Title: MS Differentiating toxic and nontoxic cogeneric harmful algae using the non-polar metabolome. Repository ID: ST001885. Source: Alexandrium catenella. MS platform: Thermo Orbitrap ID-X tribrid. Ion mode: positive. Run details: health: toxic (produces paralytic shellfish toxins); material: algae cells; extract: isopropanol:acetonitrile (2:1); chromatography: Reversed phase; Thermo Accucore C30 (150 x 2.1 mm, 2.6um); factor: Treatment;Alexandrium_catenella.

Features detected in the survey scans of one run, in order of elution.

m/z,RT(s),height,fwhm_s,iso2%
960.822,415,8.3e5,3,-
989.721,415,8.3e5,6,-
1183.892,415,8.2e5,3,-
890.687,415,6.7e5,7,-
953.763,415,6.6e5,4,-
1202.917,415,6.6e5,4,-
929.760,415,6.2e5,7,-
808.645,415,5.3e5,4,-
993.831,415,4.6e5,3,-
896.792,415,4.4e5,3,-
1010.781,415,1.8e6,6,31
492.405,416,1.7e6,24,-
413.266,416,5.3e5,4,-
905.684,417,1.3e6,6,18
932.704,417,1.2e6,7,-
1209.908,417,9.9e5,3,-
860.734,417,8.3e5,6,-
980.770,417,6.2e5,4,-
812.698,417,5.9e5,3,-
834.718,417,5.4e5,3,-
1214.863,417,5.0e5,3,-
994.786,417,4.9e5,4,-
1478.091,417,4.3e5,2,-
786.682,417,3.9e5,2,-
954.755,417,3.8e6,4,18
889.632,417,2.8e6,3,-
968.770,417,2.5e6,4,-
780.629,417,1.1e6,8,23
796.645,417,7.2e5,5,-
915.648,417,7.0e5,3,-
553.441,417,6.8e5,4,-
768.672,417,6.3e5,3,-
1052.828,417,6.2e5,6,-
972.707,417,4.8e5,3,-
1067.847,417,4.3e5,5,-
1066.843,417,4.0e5,4,-
965.663,418,4.4e6,4,-
1044.802,418,3.1e6,4,33
988.739,418,2.9e6,4,-
982.750,418,1.9e6,6,-
794.687,418,1.1e6,4,-
1008.765,418,9.8e5,6,-
810.718,418,5.2e5,3,-
923.765,418,9.1e5,3,-
996.823,418,5.8e5,7,-
1777.334,418,5.1e5,3,-
896.676,418,5.0e5,4,-
946.771,419,3.4e6,4,-
1081.308,419,3.2e6,3,71
1016.849,419,2.2e6,4,24
931.700,419,1.9e6,7,-
1030.865,419,1.7e6,3,23
949.790,419,1.5e6,3,13
840.729,419,1.3e6,4,-
948.708,419,1.0e6,4,-
976.818,419,9.2e5,4,-
1313.048,419,6.7e5,4,57
889.689,419,6.2e5,6,-
974.802,419,4.6e5,4,-
1271.001,419,4.6e5,4,-
1373.069,419,3.9e5,3,-
1218.949,419,3.2e6,3,35
925.711,419,2.3e6,3,18
479.392,419,1.4e6,23,-
878.745,419,1.0e6,5,-
823.665,419,8.7e5,3,-
846.661,419,8.2e5,6,-
1783.293,419,6.9e5,3,-
953.764,419,6.7e5,8,-
1651.288,419,6.7e5,2,57
890.724,419,6.6e5,3,-
1374.073,419,5.9e5,3,-
1095.324,419,5.7e5,4,88
1657.246,419,5.4e5,3,-
852.729,419,4.9e5,4,-
1010.838,419,4.7e5,6,-
765.578,419,4.5e5,8,-
950.793,419,3.9e5,2,-
876.709,419,3.8e5,4,-
861.680,420,3.1e6,3,-
884.734,420,2.4e6,8,26
915.705,420,1.2e6,8,-
899.695,420,1.1e6,8,-
822.661,420,9.5e5,3,-
868.703,420,8.7e5,4,-
855.590,420,4.2e5,3,-
758.630,420,8.4e5,4,-
892.797,420,5.8e5,4,-
1428.075,420,5.5e5,2,-
913.767,420,4.2e5,3,-
1002.775,420,4.1e5,6,-
994.842,420,4.0e5,5,-
782.666,421,3.8e6,4,21
796.682,421,3.1e6,3,12
872.677,421,1.4e6,6,-
878.781,421,1.3e6,4,-
904.760,421,8.9e5,4,-
863.616,421,7.3e5,3,-
847.664,421,6.2e5,5,-
832.703,421,6.1e5,7,-
